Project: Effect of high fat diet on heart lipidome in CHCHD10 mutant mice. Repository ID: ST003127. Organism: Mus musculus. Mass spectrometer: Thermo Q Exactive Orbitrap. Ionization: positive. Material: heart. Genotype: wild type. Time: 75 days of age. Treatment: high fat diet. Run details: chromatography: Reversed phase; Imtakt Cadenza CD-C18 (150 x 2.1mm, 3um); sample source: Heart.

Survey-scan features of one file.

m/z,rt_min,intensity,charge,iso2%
693.6853,20.63,1.8e6,1,-
650.6179,20.63,6.3e5,1,-
849.5980,20.63,6.2e5,-,-
1184.1228,20.63,5.5e5,-,-
719.5437,20.63,5.4e5,-,-
691.5260,20.65,6.4e6,1,11
665.5106,20.65,3.2e6,1,-
968.6988,20.65,3.1e6,1,20
742.6177,20.65,1.1e6,1,-
1014.7812,20.65,7.5e5,1,-
928.7074,20.65,5.8e5,1,-
682.4874,20.65,5.5e5,-,-
846.6495,20.65,4.9e5,-,-
978.7442,20.65,4.3e5,-,-
800.6503,20.67,5.2e6,1,11
946.7174,20.67,5.1e6,1,19
707.5004,20.67,2.4e6,1,-
644.5964,20.67,1.1e6,1,-
669.5417,20.67,1.1e6,1,-
726.5397,20.67,9.7e5,-,-
626.5867,20.67,5.8e5,-,-
684.5773,20.67,4.6e5,-,-
666.5793,20.67,4.0e5,-,-
802.5715,20.69,6.7e6,1,-
892.6774,20.69,2.8e6,1,19
1028.7958,20.69,1.9e6,1,-
854.6024,20.69,1.6e6,1,20
828.6888,20.69,1.1e6,1,30
920.6406,20.69,6.6e5,-,-
365.3044,20.69,4.8e5,-,-
809.6151,20.69,4.4e5,-,-
881.7081,20.69,4.2e5,-,-
851.6375,20.71,4.5e6,1,22
746.6043,20.71,3.2e6,1,-
828.5864,20.71,2.6e6,1,-
738.6014,20.71,1.9e6,1,-
776.5942,20.71,1.2e6,1,-
818.5463,20.71,5.9e5,1,-
744.2059,20.71,4.2e5,-,-
775.6679,20.73,2.4e6,1,-
733.5847,20.73,5.4e5,-,-
903.6524,20.73,5.1e5,-,-
727.5441,20.73,4.1e5,-,-
647.5013,20.75,5.4e5,-,-
715.5856,20.75,5.4e5,-,-
536.1647,20.75,4.2e5,-,-
819.6933,20.77,5.3e6,1,15
866.6610,20.77,4.7e6,1,-
1192.7836,20.77,1.9e6,1,-
876.6827,20.77,9.6e5,1,-
872.6346,20.77,6.1e5,-,-
645.5437,20.79,2.5e6,1,-
385.2730,20.79,2.4e6,1,-
802.6760,20.79,1.7e6,1,-
770.6413,20.79,1.5e6,1,-
752.5942,20.79,8.9e5,1,-
845.7160,20.79,4.6e5,-,-
633.6162,20.79,4.3e5,-,-
642.5448,20.81,3.5e6,1,-
625.5178,20.81,8.1e5,-,-
878.6385,20.81,5.3e5,-,-
363.2887,20.81,5.1e5,-,-
626.5127,20.83,6.1e6,1,12
604.5774,20.83,5.7e6,-,-
588.5567,20.83,3.8e6,1,5
569.5398,20.83,2.2e6,-,-
846.6195,20.83,1.7e6,1,35
839.6957,20.83,1.5e6,1,-
668.5602,20.83,1.5e6,1,-
609.5339,20.83,1.2e6,-,-
1198.0855,20.83,1.0e6,-,-
552.6074,20.85,4.6e6,1,10
345.3266,20.85,8.0e5,-,-
886.5860,20.85,6.3e5,-,-
896.6358,20.85,5.7e5,-,-
868.6767,20.86,4.3e6,1,21
787.7658,20.86,2.2e6,-,-
787.5487,20.86,1.3e6,-,-
877.6401,20.86,9.2e5,-,-
674.5709,20.86,5.1e5,-,-
532.4385,20.86,3.6e5,-,-
783.6087,20.88,4.4e6,1,-
732.5855,20.88,3.4e6,1,13
810.1504,20.88,1.0e6,-,-
996.7337,20.88,7.2e5,-,-
800.6716,20.88,6.2e5,-,-
1166.7687,20.88,5.4e5,-,-
818.6059,20.88,4.9e5,1,-
894.6276,20.90,1.4e6,1,-
598.5409,20.90,6.9e5,1,-
1182.7934,20.92,6.8e5,-,-
762.6371,20.92,5.0e5,1,-
591.5515,20.92,3.4e5,-,-
1165.7630,20.94,5.8e5,-,-
590.5471,20.94,5.2e5,-,-
904.6791,20.94,4.8e5,1,-
920.6407,20.94,3.7e5,1,-
568.5661,20.96,3.7e6,1,9
800.5536,20.96,6.8e5,1,-
1188.7495,20.96,5.9e5,-,-
996.3089,20.96,4.6e5,1,76
1191.7794,20.98,2.5e6,-,-
864.6452,20.98,1.0e6,-,-
820.6789,20.98,3.6e5,-,-
712.5860,21.00,7.2e6,1,19
649.5160,21.00,2.8e6,1,-
717.5418,21.00,2.6e6,1,18
670.5758,21.00,1.3e6,-,-
615.4953,21.00,1.0e6,1,-
733.5169,21.00,9.3e5,1,-
752.5946,21.00,8.4e5,1,-
675.5320,21.00,7.3e5,-,-
832.6199,21.00,7.0e5,1,-
665.4897,21.00,6.4e5,1,-
651.5344,21.00,4.5e5,1,-
742.6170,21.00,4.4e5,-,-
707.5001,21.02,6.5e6,1,-
627.5347,21.02,6.4e6,1,11
644.5606,21.02,4.5e6,1,-
669.5449,21.02,2.9e6,1,-
341.3045,21.02,2.3e6,1,-
653.5497,21.02,1.9e6,1,13
609.5232,21.02,8.2e5,-,-
1190.0975,21.02,3.6e5,1,-
624.6021,21.04,6.5e5,1,-
665.5860,21.04,4.9e5,-,-
311.2365,21.04,4.4e5,-,-
1028.7988,21.04,3.8e5,1,-
778.6105,21.04,3.4e5,-,-
602.5474,21.06,5.9e6,1,8
650.5712,21.06,3.5e6,1,12
828.6477,21.06,3.0e6,1,-
624.5556,21.06,2.7e6,1,10
683.5006,21.06,2.0e6,1,-
800.6159,21.06,1.4e6,1,-
850.6304,21.06,9.4e5,-,-
389.3044,21.06,8.4e5,1,-
902.6983,21.06,7.8e5,1,-
664.6212,21.06,7.8e5,1,-
1182.1071,21.06,6.2e5,1,-
730.6344,21.06,5.6e5,1,-
681.6859,21.06,5.4e5,1,-
818.5638,21.06,4.4e5,-,-
717.6205,21.06,4.2e5,-,-
709.5162,21.08,5.1e6,1,16
671.5588,21.08,4.0e6,1,13
758.6014,21.08,3.1e6,1,-
732.6253,21.08,2.4e6,1,13
796.5822,21.08,2.2e6,1,16
1042.8118,21.08,2.1e6,1,28
828.5870,21.08,2.0e6,1,-
629.5115,21.08,1.1e6,-,-
879.7023,21.08,5.9e5,-,-
1047.7672,21.08,5.1e5,1,-
793.6129,21.08,4.2e5,-,-
748.5843,21.10,3.3e6,1,10
612.5917,21.10,2.3e6,1,21
655.5267,21.10,1.2e6,1,-
634.5739,21.10,9.7e5,1,-
770.5659,21.10,8.3e5,1,-
876.6829,21.10,7.8e5,1,-
1112.8902,21.10,7.2e5,1,-
632.5974,21.10,6.6e5,1,-
909.7072,21.10,6.4e5,1,-
676.5325,21.10,4.7e5,1,-
850.5683,21.10,3.7e5,-,-
894.6928,21.10,3.5e5,-,-
992.7596,21.10,3.5e5,1,-
816.7011,21.12,7.0e6,1,6
652.6708,21.12,6.6e6,1,10
1056.8275,21.12,4.5e6,1,24
982.7149,21.12,1.3e6,1,20
960.7331,21.12,1.2e6,1,26
1126.9058,21.12,1.1e6,1,34
1140.9213,21.12,9.8e5,1,29
623.6191,21.12,8.2e5,-,-
588.5518,21.12,7.4e5,-,-
624.6421,21.12,7.2e5,1,-
758.6411,21.12,7.1e5,-,-
609.6046,21.12,6.8e5,1,-
1173.7698,21.12,5.4e5,1,-
745.6217,21.12,4.8e5,-,-
837.6796,21.14,2.2e6,1,-
638.6551,21.14,1.6e6,1,-
824.6150,21.14,1.4e6,-,-
852.6829,21.14,1.1e6,1,-
1061.7827,21.14,9.9e5,1,-
1158.7843,21.14,5.8e5,1,-
681.4837,21.14,5.6e5,1,-
1136.8019,21.14,5.3e5,1,-
856.6779,21.14,4.4e5,-,-
610.6263,21.14,3.5e5,-,-
588.5710,21.16,6.9e6,1,11
628.5631,21.16,4.3e6,1,10
830.6612,21.16,2.5e6,1,99
618.5452,21.16,4.7e5,-,-
779.6003,21.16,3.8e5,-,-
792.6684,21.16,3.7e5,1,-
650.6166,21.16,3.5e5,1,-
387.2888,21.18,1.3e6,1,-
810.6812,21.18,1.2e6,-,-
744.5895,21.18,4.4e5,1,-
756.6331,21.18,3.9e5,-,-
804.6462,21.20,1.2e6,1,-
721.5694,21.20,4.1e5,-,-
827.6988,21.22,4.7e6,1,15
568.5654,21.22,1.0e6,-,-
849.6803,21.22,7.4e5,1,-
800.6523,21.22,7.1e5,-,-
811.6624,21.24,2.0e6,1,-
880.6766,21.24,4.9e5,-,-
699.5948,21.24,3.8e5,-,-
806.6462,21.26,6.3e6,1,14
833.7088,21.26,4.9e6,1,15
855.6922,21.26,1.1e6,1,-
822.6223,21.26,8.2e5,-,-
858.6355,21.26,7.6e5,1,46
735.5324,21.26,5.6e5,1,27
839.6788,21.26,5.2e5,-,-
784.6651,21.28,5.2e6,1,14
839.6380,21.28,2.5e6,1,18
908.6424,21.28,1.6e6,1,21
766.6543,21.28,1.5e6,1,-
728.5943,21.28,1.4e6,1,-
774.6367,21.28,1.0e6,1,-
822.6718,21.28,8.8e5,-,-
891.6541,21.28,6.4e5,1,-
824.1669,21.28,3.7e5,-,-
719.5576,21.30,2.2e6,1,-
698.5924,21.30,8.3e5,-,-
704.6172,21.30,5.6e5,1,-
881.6224,21.30,3.8e5,1,-
683.4999,21.32,6.2e6,1,21
607.4692,21.32,1.9e6,1,-
878.6988,21.32,1.2e6,1,-
697.5752,21.32,6.9e5,-,-
1160.0007,21.32,5.1e5,-,-
676.5859,21.32,5.0e5,1,26
645.5438,21.34,7.4e6,1,-
1186.0164,21.34,2.8e6,1,30
361.2729,21.34,1.2e6,1,-
654.6020,21.34,7.2e5,-,-
829.6879,21.34,5.3e5,-,-
844.6431,21.34,4.2e5,-,-
854.6004,21.34,4.0e5,-,-
595.5289,21.36,6.8e6,1,9
912.7056,21.36,2.8e6,1,28
832.6191,21.36,2.0e6,1,-
671.5591,21.36,1.9e6,1,-
830.6022,21.36,1.9e6,1,-
342.3076,21.36,1.5e6,-,-
655.5649,21.36,1.3e6,1,-
672.5908,21.36,8.6e5,1,-
723.5887,21.36,6.2e5,-,-
569.5131,21.36,6.1e5,-,-
718.6341,21.36,5.2e5,1,-
895.6806,21.36,5.1e5,-,-
917.6614,21.36,5.0e5,-,-
287.2364,21.36,4.3e5,-,-
677.5465,21.36,3.8e5,-,-
646.5751,21.38,3.9e6,1,12
630.5528,21.38,3.5e6,1,-
651.5308,21.38,2.0e6,1,-
856.6764,21.38,1.1e6,1,-
391.2836,21.38,8.0e5,-,-
798.6319,21.38,7.6e5,-,-
776.6513,21.40,7.3e6,1,14
918.6970,21.40,1.0e6,1,-
711.5140,21.40,7.8e5,1,-
1042.8112,21.40,7.1e5,1,-
701.4842,21.40,4.8e5,-,-
265.2520,21.40,4.4e5,-,-
680.6178,21.42,1.5e6,1,19
725.3958,21.42,1.3e6,1,-
705.4953,21.42,3.6e5,1,-
1056.8274,21.44,1.7e6,1,25
728.5037,21.44,1.4e6,1,-
702.4881,21.44,8.2e5,1,-
853.6858,21.44,5.5e5,-,-
694.6330,21.44,5.1e5,1,-
712.6083,21.44,4.4e5,-,-
538.5553,21.44,3.8e5,-,-
655.6054,21.44,3.7e5,-,-
1070.8425,21.48,5.1e6,1,24
365.3044,21.48,2.2e6,1,-
1140.9216,21.48,1.2e6,1,31
854.6975,21.48,7.4e5,-,-
740.6167,21.48,5.8e5,1,-
1126.9054,21.48,4.7e5,1,-
897.7136,21.48,4.2e5,1,-
746.6067,21.50,4.8e6,1,15
685.5159,21.50,3.9e6,1,15
810.6354,21.50,2.5e6,1,-
1154.9369,21.50,2.3e6,1,31
1089.8131,21.50,1.2e6,1,24
1075.7977,21.50,9.8e5,1,-
706.6334,21.50,5.7e5,-,-
702.6023,21.50,5.3e5,-,-
754.5194,21.50,5.1e5,-,-
700.5867,21.50,4.9e5,1,-
1112.8840,21.50,3.7e5,1,-
1175.7868,21.50,3.7e5,-,-
1070.3260,21.50,3.4e5,1,67
647.5589,21.52,3.9e6,1,11
1168.9523,21.52,2.2e6,1,26
367.3200,21.52,1.8e6,1,-
996.7300,21.52,7.2e5,1,-
834.6352,21.52,6.7e5,-,-
692.6165,21.52,4.4e5,-,-
282.2785,21.52,4.1e5,-,-
920.7068,21.52,3.4e5,-,-
632.5371,21.54,3.9e6,1,17
746.6409,21.54,2.9e6,1,10
638.6152,21.54,2.7e6,1,-
652.6340,21.54,2.0e6,1,-
974.7492,21.54,1.6e6,1,16
772.6553,21.54,8.1e5,-,-
264.2681,21.54,7.7e5,-,-
733.7163,21.54,5.9e5,1,-
552.5711,21.54,5.6e5,1,-
701.5415,21.54,5.4e5,1,-
1193.7945,21.54,3.7e5,1,-
668.5938,21.55,6.1e6,1,14
695.7011,21.55,4.7e6,1,15
681.6855,21.55,3.9e6,1,13
1188.1551,21.55,3.3e6,1,35
558.5606,21.55,2.6e6,1,10
667.6681,21.55,1.3e6,1,-
578.6583,21.55,1.0e6,1,-
747.7317,21.55,9.5e5,1,-
684.5712,21.55,8.9e5,-,-
606.5536,21.55,5.7e5,-,-
263.2365,21.55,4.3e5,-,-
828.6837,21.57,9.0e5,-,-
626.6069,21.57,5.0e5,1,-
690.6476,21.57,4.1e5,1,-
580.5367,21.57,3.6e5,-,-
602.5220,21.57,3.5e5,-,-
758.6041,21.59,5.3e6,1,-
1052.7875,21.59,5.9e5,-,-
866.6598,21.59,5.8e5,1,-
726.6238,21.59,5.3e5,1,-
561.5240,21.59,5.1e5,1,-
844.6773,21.61,5.8e6,1,17
818.6618,21.61,5.6e6,1,-
732.5888,21.61,3.7e6,1,12
714.6023,21.61,3.0e6,1,-
841.7142,21.61,2.5e6,1,20
719.5583,21.61,8.8e5,1,-
754.5703,21.61,8.2e5,1,-
685.5736,21.61,4.5e5,-,-
894.6930,21.63,2.8e6,1,-
721.7168,21.63,2.0e6,1,13
707.7012,21.63,1.8e6,1,-
693.6854,21.63,6.5e5,1,-
584.5762,21.63,6.4e5,-,-
780.6252,21.63,4.9e5,1,-
752.6386,21.63,3.8e5,-,-
693.5417,21.65,4.1e6,1,-
803.6986,21.65,3.1e6,1,15
658.5513,21.65,2.0e6,1,-
830.7062,21.65,1.5e6,1,13
664.6327,21.65,1.3e6,1,-
678.6496,21.65,9.3e5,1,-
852.6869,21.65,8.5e5,1,-
671.5542,21.65,7.5e5,1,-
1031.7272,21.65,4.9e5,1,-
1053.7915,21.65,4.4e5,-,-
820.6640,21.67,2.0e6,1,-
798.6802,21.67,1.6e6,1,-
1026.7723,21.67,1.4e6,1,33
774.6334,21.67,1.4e6,1,-
709.5158,21.67,1.2e6,1,-
802.6328,21.67,1.1e6,1,27
874.6518,21.67,8.4e5,1,33
825.6798,21.67,4.5e5,-,-
793.6124,21.67,3.8e5,-,-
896.6398,21.67,3.7e5,-,-
853.6537,21.69,3.1e6,1,27
768.6274,21.69,1.1e6,1,-
575.5026,21.69,7.9e5,-,-
905.6682,21.69,6.9e5,1,-
780.6668,21.69,4.2e5,1,-
895.6388,21.69,3.9e5,-,-
922.6583,21.71,2.0e6,1,-
838.1818,21.71,9.4e5,1,-
1024.7640,21.71,3.6e5,1,-
760.6196,21.73,2.4e6,1,10
784.6201,21.75,1.2e6,1,-
1056.8316,21.75,5.8e5,1,-
740.6413,21.75,5.2e5,1,-
760.6562,21.75,5.1e5,1,-
870.6932,21.77,5.3e6,1,17
670.5760,21.77,5.1e6,1,-
385.2731,21.77,2.3e6,1,-
1070.8426,21.77,1.8e6,1,19
1154.9366,21.77,9.1e5,1,31
1075.7966,21.77,7.3e5,1,-
1140.9199,21.77,6.8e5,1,31
1054.7835,21.77,6.3e5,1,-
